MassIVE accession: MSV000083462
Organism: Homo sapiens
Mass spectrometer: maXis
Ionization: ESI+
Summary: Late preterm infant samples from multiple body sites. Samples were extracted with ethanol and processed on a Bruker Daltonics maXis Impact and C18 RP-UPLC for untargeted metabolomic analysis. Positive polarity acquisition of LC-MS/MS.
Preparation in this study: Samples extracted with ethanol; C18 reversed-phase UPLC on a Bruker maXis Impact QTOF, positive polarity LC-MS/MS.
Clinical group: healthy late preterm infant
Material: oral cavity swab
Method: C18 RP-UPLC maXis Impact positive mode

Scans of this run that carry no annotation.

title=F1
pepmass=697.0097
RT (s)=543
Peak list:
117.092 : 52
157.109 : 32
157.125 : 27
175.135 : 48
186.128 : 60
233.178 : 48
313.199 : 26
331.209 : 25
337.106 : 100
389.253 : 65
447.297 : 62
505.342 : 72
563.378 : 42
621.424 : 33
622.435 : 36
693.469 : 40
694.476 : 27
695.482 : 40

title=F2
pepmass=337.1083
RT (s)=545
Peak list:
256.261 : 2
298.314 : 17
299.320 : 2
335.189 : 3
337.109 : 100

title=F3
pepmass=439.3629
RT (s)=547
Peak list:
109.104 : 6
121.102 : 6
123.081 : 8
133.102 : 5
135.121 : 6
149.098 : 4
163.143 : 4
175.150 : 6
205.161 : 4
215.184 : 5
233.155 : 7
233.193 : 5
287.237 : 5
301.216 : 4
421.351 : 3
422.355 : 4
423.367 : 4
439.363 : 100

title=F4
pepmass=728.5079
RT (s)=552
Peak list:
117.092 : 2
157.105 : 1
157.122 : 1
175.133 : 2
186.125 : 2
331.214 : 2
337.105 : 2
389.257 : 3
447.295 : 5
505.337 : 3
563.387 : 3
621.424 : 2
725.508 : 15
725.845 : 15
726.175 : 10
726.510 : 4
726.844 : 2
728.508 : 100

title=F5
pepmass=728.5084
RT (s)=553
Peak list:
117.093 : 4
175.134 : 2
186.125 : 2
233.173 : 1
337.105 : 2
389.258 : 3
447.300 : 3
505.340 : 4
506.338 : 1
563.383 : 3
621.419 : 2
679.471 : 2
725.507 : 13
725.840 : 16
726.179 : 10
726.513 : 4
726.845 : 1
728.509 : 100

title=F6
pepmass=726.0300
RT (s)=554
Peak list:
117.093 : 100
157.104 : 42
157.124 : 36
175.133 : 80
186.125 : 40
233.176 : 35
313.199 : 33
331.215 : 33
337.108 : 54
389.255 : 63
447.298 : 88
505.340 : 63
563.386 : 52
621.422 : 47
679.466 : 45
723.398 : 63
724.413 : 34
724.477 : 38

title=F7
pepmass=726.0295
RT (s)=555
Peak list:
99.082 : 34
117.092 : 92
157.106 : 43
157.123 : 41
175.134 : 73
186.125 : 38
233.178 : 42
313.201 : 30
331.211 : 26
337.110 : 100
389.255 : 63
438.793 : 26
447.294 : 64
505.339 : 56
563.384 : 57
621.422 : 33
679.467 : 58
723.406 : 39

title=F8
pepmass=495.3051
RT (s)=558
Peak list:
105.035 : 3
337.103 : 3
495.307 : 100

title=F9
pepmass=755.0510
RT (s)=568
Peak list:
115.077 : 33
117.092 : 98
157.106 : 29
175.134 : 74
186.126 : 37
233.175 : 56
313.201 : 31
337.107 : 30
389.255 : 49
447.299 : 70
505.337 : 100
506.344 : 35
563.383 : 97
564.383 : 24
621.425 : 54
679.466 : 87
737.514 : 44
738.512 : 25

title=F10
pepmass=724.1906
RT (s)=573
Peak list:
117.092 : 99
175.133 : 60
233.179 : 48
337.109 : 100
351.225 : 52
380.249 : 40
389.253 : 57
409.271 : 72
447.296 : 46
467.309 : 72
496.842 : 55
505.338 : 44
525.355 : 76
525.851 : 47
563.380 : 64
621.424 : 48
679.462 : 45
720.500 : 42

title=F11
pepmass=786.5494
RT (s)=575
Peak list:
117.093 : 7
157.104 : 2
157.124 : 2
175.134 : 5
186.124 : 2
233.173 : 2
331.217 : 2
337.105 : 6
389.252 : 4
447.299 : 5
448.298 : 2
505.341 : 5
563.381 : 4
564.380 : 2
621.428 : 3
679.462 : 2
737.514 : 3
786.549 : 100

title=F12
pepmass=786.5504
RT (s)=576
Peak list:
117.091 : 3
157.106 : 3
157.124 : 3
175.134 : 3
186.127 : 3
233.175 : 3
331.215 : 2
337.110 : 2
389.255 : 4
447.298 : 3
505.343 : 5
563.379 : 4
564.385 : 2
621.427 : 4
622.434 : 3
679.465 : 3
737.508 : 2
786.551 : 100

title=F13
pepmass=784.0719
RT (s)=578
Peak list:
99.081 : 25
115.077 : 45
117.092 : 82
157.106 : 39
157.123 : 46
175.134 : 98
186.126 : 42
215.148 : 29
233.178 : 37
337.109 : 29
389.253 : 52
447.297 : 100
505.344 : 77
563.381 : 74
564.386 : 32
621.421 : 64
679.466 : 38
737.515 : 40

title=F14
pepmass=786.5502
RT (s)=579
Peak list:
99.081 : 2
115.075 : 2
117.092 : 5
157.122 : 2
175.135 : 3
186.125 : 2
233.175 : 2
313.202 : 1
337.107 : 3
389.254 : 4
447.297 : 4
505.337 : 5
563.384 : 3
621.428 : 4
622.428 : 1
679.462 : 3
737.513 : 2
786.549 : 100

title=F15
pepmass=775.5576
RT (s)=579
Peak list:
99.081 : 28
115.076 : 54
117.093 : 100
157.103 : 45
157.123 : 30
175.134 : 71
186.125 : 40
233.175 : 42
313.199 : 29
331.214 : 25
337.111 : 28
389.254 : 89
447.298 : 68
505.340 : 72
563.382 : 62
621.422 : 74
679.466 : 37
737.508 : 29

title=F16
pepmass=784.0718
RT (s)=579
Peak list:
99.080 : 23
115.075 : 35
117.092 : 100
157.104 : 46
157.123 : 33
175.134 : 48
186.126 : 52
215.146 : 34
233.178 : 29
337.107 : 36
389.256 : 46
447.299 : 80
505.342 : 60
563.383 : 64
621.422 : 43
679.465 : 59
680.467 : 24
737.510 : 33

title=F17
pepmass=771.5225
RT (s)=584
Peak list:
87.045 : 7
115.077 : 12
117.092 : 12
157.124 : 10
173.118 : 5
175.135 : 10
337.106 : 16
359.213 : 5
387.238 : 5
447.295 : 7
503.324 : 5
505.344 : 6
563.384 : 8
619.426 : 5
621.442 : 6
679.470 : 7
737.501 : 7
771.527 : 100

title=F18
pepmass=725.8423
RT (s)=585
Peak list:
117.092 : 10
157.104 : 6
157.125 : 5
175.136 : 8
337.105 : 15
351.230 : 6
409.271 : 13
409.776 : 5
438.290 : 8
447.296 : 6
467.813 : 5
496.332 : 6
505.339 : 9
525.350 : 6
563.376 : 8
621.419 : 5
679.469 : 10
725.840 : 100

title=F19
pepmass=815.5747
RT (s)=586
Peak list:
117.091 : 4
157.103 : 4
157.125 : 2
175.136 : 3
186.122 : 3
233.178 : 5
337.108 : 8
365.141 : 2
389.253 : 3
447.299 : 5
505.340 : 6
506.341 : 2
563.374 : 4
621.416 : 3
622.425 : 3
677.446 : 2
679.465 : 2
815.570 : 100

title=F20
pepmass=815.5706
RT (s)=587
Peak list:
117.091 : 4
157.105 : 3
175.134 : 2
186.126 : 3
233.176 : 3
244.169 : 2
337.103 : 4
389.253 : 4
447.295 : 3
505.339 : 6
563.382 : 5
564.388 : 3
621.426 : 5
622.435 : 2
679.466 : 3
737.512 : 3
795.548 : 2
815.570 : 100

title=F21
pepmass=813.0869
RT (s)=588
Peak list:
99.080 : 31
117.092 : 84
157.108 : 29
157.122 : 39
175.134 : 71
186.126 : 54
233.177 : 53
337.105 : 89
389.254 : 61
447.294 : 77
505.340 : 52
563.381 : 100
564.380 : 32
621.422 : 52
679.475 : 53
680.470 : 36
737.520 : 43
795.549 : 31

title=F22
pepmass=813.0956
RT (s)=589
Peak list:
99.081 : 33
117.092 : 62
157.106 : 40
157.123 : 44
175.135 : 100
186.126 : 75
233.176 : 40
337.105 : 80
389.253 : 71
447.299 : 85
505.339 : 85
563.380 : 99
621.422 : 76
622.431 : 38
679.470 : 53
737.507 : 71
738.514 : 32
795.562 : 54

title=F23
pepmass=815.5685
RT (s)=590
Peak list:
115.076 : 2
117.093 : 4
157.105 : 2
157.123 : 2
175.133 : 2
186.124 : 3
233.174 : 2
331.216 : 1
337.110 : 2
389.252 : 4
447.298 : 5
505.337 : 5
563.380 : 4
564.388 : 1
621.419 : 3
679.467 : 3
737.512 : 3
815.569 : 100

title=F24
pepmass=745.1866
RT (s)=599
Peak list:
117.091 : 5
233.174 : 4
337.105 : 13
389.249 : 4
409.271 : 12
409.776 : 4
438.295 : 8
447.294 : 8
467.310 : 8
468.321 : 4
496.335 : 11
505.338 : 7
554.877 : 6
621.430 : 5
679.485 : 4
680.480 : 4
737.507 : 10
745.186 : 100

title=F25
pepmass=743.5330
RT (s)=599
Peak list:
117.090 : 29
175.132 : 18
337.104 : 100
380.249 : 41
409.258 : 21
409.780 : 21
438.293 : 31
447.295 : 49
448.305 : 25
467.315 : 28
496.339 : 38
554.387 : 21
563.380 : 25
612.428 : 27
621.428 : 46
679.467 : 22
737.512 : 39

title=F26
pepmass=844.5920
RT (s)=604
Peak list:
117.091 : 4
157.104 : 3
175.133 : 4
186.125 : 3
244.169 : 2
313.198 : 2
331.211 : 2
337.110 : 4
389.255 : 5
447.296 : 5
505.339 : 6
563.378 : 6
621.423 : 5
679.463 : 5
737.499 : 4
738.525 : 2
795.553 : 3
844.591 : 100

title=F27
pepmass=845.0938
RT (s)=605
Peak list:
117.091 : 6
157.124 : 4
175.132 : 2
186.126 : 3
233.178 : 3
337.106 : 5
389.251 : 6
447.292 : 6
448.296 : 3
505.340 : 5
563.378 : 7
621.422 : 5
622.427 : 3
679.466 : 4
737.512 : 4
738.517 : 3
843.586 : 8
845.093 : 100

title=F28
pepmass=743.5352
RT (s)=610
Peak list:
117.091 : 59
157.124 : 73
175.131 : 58
186.125 : 52
337.108 : 60
380.250 : 51
409.267 : 77
438.286 : 70
438.793 : 63
447.292 : 96
467.312 : 78
467.815 : 58
496.343 : 62
505.329 : 53
525.863 : 57
563.383 : 62
679.465 : 100
737.508 : 70

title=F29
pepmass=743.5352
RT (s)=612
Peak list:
99.081 : 52
117.091 : 39
157.106 : 47
175.132 : 39
186.121 : 42
380.251 : 60
389.250 : 51
409.270 : 70
409.769 : 54
438.286 : 63
438.792 : 40
447.293 : 100
467.308 : 49
496.335 : 39
496.836 : 48
505.342 : 69
621.424 : 58
679.461 : 52

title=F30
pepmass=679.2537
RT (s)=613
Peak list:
295.196 : 1
337.107 : 53
338.112 : 11
339.111 : 2
365.138 : 100
366.142 : 22
367.146 : 3
